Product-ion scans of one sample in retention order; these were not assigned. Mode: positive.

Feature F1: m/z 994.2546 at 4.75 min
373.2346 999
644.0092 483
374.2383 240
706.4695 93
646.9298 83
375.2418 79
654.4305 79
490.9835 78
163.0730 74
537.1951 72

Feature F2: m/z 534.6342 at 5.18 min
465.2497 999
483.2616 351
447.2438 343
429.2336 203
448.2424 189
466.2542 166
113.0592 165
291.1468 156
474.2950 156
350.2653 155

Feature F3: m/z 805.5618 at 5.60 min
413.2644 999
415.2791 609
357.2780 393
414.2684 349
416.2837 166
449.2553 130
358.2814 81
431.2455 52
450.2578 52
355.2619 48

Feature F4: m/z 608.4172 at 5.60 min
357.2759 999
449.2544 602
450.2560 478
431.2459 475
415.2796 419
429.2314 311
465.2513 280
416.2778 241
395.2173 221
413.1571 210

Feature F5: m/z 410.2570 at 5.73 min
355.2609 999
197.1339 577
157.1014 460
249.1801 450
309.2641 431
341.2288 427
373.2676 422
135.1190 403
391.1550 399
168.1130 375

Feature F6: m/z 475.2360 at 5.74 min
447.2394 999
429.2290 367
448.2436 219
430.2330 126
450.2434 115
449.2494 86
431.2463 84
439.2462 82
465.2468 80
95.0523 74

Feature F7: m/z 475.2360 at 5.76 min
447.2412 999
429.2269 425
430.2294 138
448.2458 117
449.2538 106
465.2551 101
411.2207 76
451.2351 75
147.1181 63
161.1349 61

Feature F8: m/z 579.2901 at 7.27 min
301.1409 999
302.1443 288
319.1553 126
289.0608 118
382.9646 109
172.0958 85
290.0046 81
245.9268 79
437.2276 77
417.7689 75

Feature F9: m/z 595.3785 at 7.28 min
595.3778 999
111.0409 106
494.8723 86
196.9525 85
396.1964 85
556.3855 83
349.0644 82
239.8846 81
400.9913 80
301.1387 78

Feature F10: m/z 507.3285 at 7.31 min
507.3285 999
174.0496 121
463.8273 77
469.9102 75
421.2406 73
247.1161 69
307.1071 65
154.9334 64
289.2129 64
391.6545 64

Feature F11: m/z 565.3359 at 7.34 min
565.3335 999
357.2878 116
304.9403 98
238.1510 92
301.1505 92
147.1180 91
158.0871 90
449.2528 90
186.1138 89
156.0118 86

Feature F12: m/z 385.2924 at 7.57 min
385.2929 999
324.3218 139
255.1120 65
185.1078 63
194.1445 63
303.1482 63
109.0658 62
226.0277 62
154.0686 56
212.9193 56

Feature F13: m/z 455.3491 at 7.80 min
455.3471 999
194.9481 208
275.1143 180
413.1656 174
178.8749 166
221.0105 160
392.7613 160
174.1075 158
177.9934 155
294.0274 152

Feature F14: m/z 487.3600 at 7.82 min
487.3599 999
453.2655 139
289.9236 117
142.0668 111
347.3692 111
176.9364 109
276.8119 109
485.4532 109
312.2047 105
175.1005 104

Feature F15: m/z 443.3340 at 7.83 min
443.3346 999
243.2127 143
80.9505 134
302.9752 130
184.0355 125
147.1209 117
164.9185 117
193.2343 115
161.1342 110
184.9726 103

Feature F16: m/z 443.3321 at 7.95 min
443.3323 999
220.1304 117
140.9907 107
301.0126 104
215.1881 101
283.0252 99
235.2056 98
307.1037 98
166.0571 95
203.0820 89

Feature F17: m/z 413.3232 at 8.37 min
413.3224 999
395.1721 170
132.9911 123
97.0672 118
121.1059 112
245.1231 112
115.9651 110
337.2097 110
173.1328 107
57.9965 95

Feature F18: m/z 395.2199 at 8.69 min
174.9910 999
116.9729 825
199.0245 732
189.0045 711
170.9944 709
173.0110 623
185.0110 461
184.9868 440
131.0003 412
172.9934 397

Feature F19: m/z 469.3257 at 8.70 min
469.3265 999
319.2602 689
187.0371 526
467.3051 298
320.2599 292
286.1274 175
322.1966 175
254.9214 172
302.2279 172
196.8632 163

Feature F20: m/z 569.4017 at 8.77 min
569.4000 999
133.0874 63
287.1494 55
153.9920 50
184.8886 50
369.9727 47
147.0866 43
101.0383 43
180.1186 42
432.1539 42

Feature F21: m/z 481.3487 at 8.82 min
481.3495 999
125.0874 82
384.2067 78
155.0052 74
301.1954 74
239.1305 64
332.2266 62
340.9696 62
172.1428 56
341.1091 56

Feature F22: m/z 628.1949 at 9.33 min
355.0688 999
299.0620 633
223.0628 563
285.0096 458
359.0255 334
356.0698 254
281.0536 245
357.0702 204
225.0452 183
371.1040 164

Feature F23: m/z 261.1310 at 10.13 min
261.1321 999
131.0766 203
259.1138 195
203.1005 193
199.1134 176
136.9282 173
200.0869 168
218.1363 163
198.0169 156
175.1041 153

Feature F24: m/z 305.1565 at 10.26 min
305.1567 999
303.1407 219
265.1221 132
163.0653 122
138.0432 110
122.0880 106
220.8772 106
147.0938 102
191.0744 102
108.0837 99

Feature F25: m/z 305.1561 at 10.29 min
305.1560 999
303.1370 181
162.1018 132
175.0976 132
109.0760 115
165.0950 112
112.0761 107
303.1998 107
129.0789 106
145.1064 106

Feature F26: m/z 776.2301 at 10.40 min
355.0673 999
356.0683 452
223.0627 426
299.0605 326
371.1001 305
149.0459 250
359.0276 242
285.0055 222
225.0421 198
372.1005 168

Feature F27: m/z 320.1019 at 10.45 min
252.1143 999
176.1447 496
254.1107 331
177.1490 132
229.1257 109
318.1589 106
261.1533 103
238.1020 97
264.9864 97
290.1198 93

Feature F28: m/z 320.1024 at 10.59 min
252.1144 999
176.1426 595
254.1132 257
275.1432 176
253.1163 166
160.1086 121
146.0974 118
154.1426 111
292.1587 106
318.1531 106

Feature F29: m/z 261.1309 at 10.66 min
261.1297 999
259.1123 159
120.0820 141
106.0677 135
173.0817 127
161.0332 126
140.9622 124
147.0843 107
181.0806 107
145.0395 105

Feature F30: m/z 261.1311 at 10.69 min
261.1294 999
259.1214 109
201.1127 105
161.0710 95
134.0640 94
162.1072 94
101.9718 91
133.9772 89
97.0750 87
176.1200 87

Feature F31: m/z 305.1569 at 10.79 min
305.1567 999
303.1407 172
156.9868 107
162.9345 107
245.1325 92
188.1429 90
199.0984 90
125.0874 89
201.0839 89
249.0888 89

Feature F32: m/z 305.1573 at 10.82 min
305.1573 999
82.0293 108
205.1784 99
124.1109 94
131.0881 94
141.0661 90
234.0515 84
218.1380 81
139.0872 77
149.0754 77

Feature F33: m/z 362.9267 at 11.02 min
158.9652 999
226.9510 644
90.9759 534
191.0214 222
219.0287 215
308.0732 207
308.1896 169
361.2231 160
347.1653 153
265.1451 138

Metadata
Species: Rattus norvegicus
Acquired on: maXis
Material: feces
Method: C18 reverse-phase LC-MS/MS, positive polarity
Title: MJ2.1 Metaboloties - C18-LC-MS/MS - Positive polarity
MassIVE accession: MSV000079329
